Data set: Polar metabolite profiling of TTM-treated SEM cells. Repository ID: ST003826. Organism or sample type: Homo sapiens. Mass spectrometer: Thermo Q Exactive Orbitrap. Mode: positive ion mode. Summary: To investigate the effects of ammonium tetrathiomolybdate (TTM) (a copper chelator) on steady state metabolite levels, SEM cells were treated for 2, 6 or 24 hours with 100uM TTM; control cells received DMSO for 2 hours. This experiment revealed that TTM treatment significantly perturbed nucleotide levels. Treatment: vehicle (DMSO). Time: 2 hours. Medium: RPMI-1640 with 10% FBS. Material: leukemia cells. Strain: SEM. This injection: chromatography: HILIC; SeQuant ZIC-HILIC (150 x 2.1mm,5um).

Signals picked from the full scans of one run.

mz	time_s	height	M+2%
180.051	658	1.8e6	-
191.067	661	1.3e6	-
264.072	666	1.5e7	2
74.097	666	6.8e6	-
258.061	666	1.1e6	-
139.087	668	1.0e6	-
362.120	670	1.5e6	-
365.070	673	1.5e6	-
251.088	673	1.4e6	-
169.098	674	3.2e6	-
388.146	674	1.6e6	-
360.114	674	1.6e6	-
305.099	674	1.5e6	-
307.067	674	1.2e6	-
166.072	675	6.6e6	-
185.093	675	1.2e6	-
147.077	675	1.1e6	-
260.041	681	1.2e6	-
102.128	692	1.5e6	-
278.088	693	1.3e7	1
484.977	706	5.2e6	3
162.077	707	5.7e6	-
502.004	707	3.3e6	-
117.114	708	1.3e6	-
210.061	708	1.1e6	-
215.017	712	1.4e6	-
74.097	714	7.4e6	-
180.087	714	6.3e6	-
250.056	719	2.0e6	-
199.108	722	4.5e6	-
483.993	722	3.2e6	3
74.097	757	7.3e6	-
524.000	763	2.5e6	4
74.097	769	8.0e6	-
74.097	775	8.6e6	-
155.082	776	2.4e6	-
229.119	776	1.5e6	-
74.097	780	8.9e6	-
74.097	791	7.6e6	-
74.097	813	9.3e6	-
215.103	813	2.0e6	-
304.067	814	1.1e6	-
322.078	817	1.1e7	2
344.060	817	7.4e6	2
367.136	817	5.6e6	3
360.034	817	1.6e6	-
185.093	831	1.6e6	-
74.097	832	9.6e6	-
155.127	833	2.9e6	-
147.113	833	1.5e6	-
137.104	834	1.5e6	-
245.114	853	2.1e6	-
175.119	866	6.6e7	-
118.087	866	2.6e6	-
139.123	866	2.2e6	-
185.128	867	1.9e7	-
74.097	878	8.3e6	-
74.097	885	7.0e6	-
74.097	891	8.5e6	-
118.087	892	2.7e6	-
139.123	892	2.2e6	-
74.097	914	8.1e6	-
113.071	940	1.3e7	-
74.097	946	9.4e6	-
118.087	948	2.5e6	-
74.097	958	1.0e7	-
74.097	964	1.1e7	-
74.097	977	8.2e6	-
149.024	977	9.8e5	-
74.097	1042	8.4e6	-
74.097	1045	9.0e6	-
74.097	1054	9.4e6	-
74.097	1058	9.7e6	-
74.097	1073	8.7e6	-
128.948	1101	1.9e6	-
128.949	1107	3.1e6	-
128.947	1107	1.1e6	-
826.741	1108	1.2e6	-
302.905	1108	9.9e5	-
486.840	1109	1.6e7	4
420.868	1109	3.5e6	-
720.777	1109	2.8e6	-
447.851	1109	1.4e6	-
128.954	1110	4.4e8	-
234.918	1110	1.3e8	1
274.911	1110	1.2e8	-
340.882	1110	6.9e7	-
380.875	1110	4.4e7	2
168.946	1110	4.4e7	-
402.883	1110	1.4e7	-
552.812	1110	1.3e7	4
314.903	1110	7.0e6	-
508.848	1110	6.9e6	-
530.830	1110	6.5e6	-
74.097	1110	6.4e6	-
592.830	1110	5.8e6	-
614.812	1110	5.3e6	-
636.794	1110	5.2e6	-
658.776	1110	4.7e6	-
676.812	1110	4.5e6	-
358.893	1110	3.6e6	-
354.896	1110	2.5e6	-
782.777	1110	2.4e6	-
698.767	1110	1.5e6	-
884.796	1110	1.5e6	-
742.759	1110	1.4e6	-
844.777	1110	1.2e6	-
318.900	1111	1.5e7	2
424.865	1111	1.3e7	-
486.866	1111	6.3e6	-
252.929	1111	4.9e6	-
632.848	1111	3.6e6	5
548.867	1111	3.4e6	-
738.813	1111	2.9e6	-
130.958	1111	2.9e6	-
906.778	1111	2.0e6	-
760.795	1111	1.8e6	-
780.804	1111	1.1e6	-
296.918	1112	5.6e6	4
128.959	1112	3.3e6	-
716.831	1112	3.1e6	-
822.796	1112	2.3e6	-
800.814	1112	2.0e6	-
464.884	1113	4.6e6	-
341.886	1113	2.5e6	-
128.958	1113	2.3e6	-
276.915	1113	1.8e6	-
212.936	1113	1.8e6	-
764.740	1113	1.4e6	-
342.887	1113	1.2e6	-
446.847	1115	2.8e7	-
208.939	1115	1.1e7	-
570.848	1115	6.4e6	-
654.831	1115	5.0e6	-
592.804	1115	4.8e6	9
275.914	1115	3.0e6	-
526.885	1115	3.0e6	-
804.760	1115	2.0e6	-
696.822	1115	1.0e6	-
398.886	1115	9.8e5	-
129.957	1116	5.1e6	-
698.794	1116	3.7e6	-
128.949	1116	3.7e6	-
128.960	1116	1.4e6	-
234.077	1118	1.2e6	-
128.950	1121	2.5e6	-
144.928	1123	1.9e6	-
74.097	1127	7.5e6	-
118.087	1133	1.6e6	-
396.849	1134	2.1e6	-
462.821	1134	1.1e6	-
74.097	1135	8.0e6	-
356.857	1135	2.8e6	6
290.885	1139	5.8e6	7
250.892	1140	7.9e6	7
184.920	1140	3.8e6	8
118.087	1140	1.9e6	-
250.051	1140	1.4e6	9
144.928	1141	4.1e7	8
266.866	1142	4.5e6	14
78.956	1142	3.2e6	-
306.859	1142	3.2e6	-
372.831	1142	1.7e6	12
412.823	1142	1.1e6	14
200.894	1144	2.0e6	-
160.902	1147	1.7e7	15
94.930	1147	1.8e6	-
282.840	1147	1.6e6	-
176.876	1148	2.7e6	-
322.833	1148	1.2e6	-
146.166	1155	4.0e6	-
74.097	1165	7.9e6	-
74.097	1176	8.7e6	-
118.087	1176	2.1e6	-
139.123	1177	1.8e6	-
74.097	1197	8.2e6	-
212.096	1197	6.2e6	-
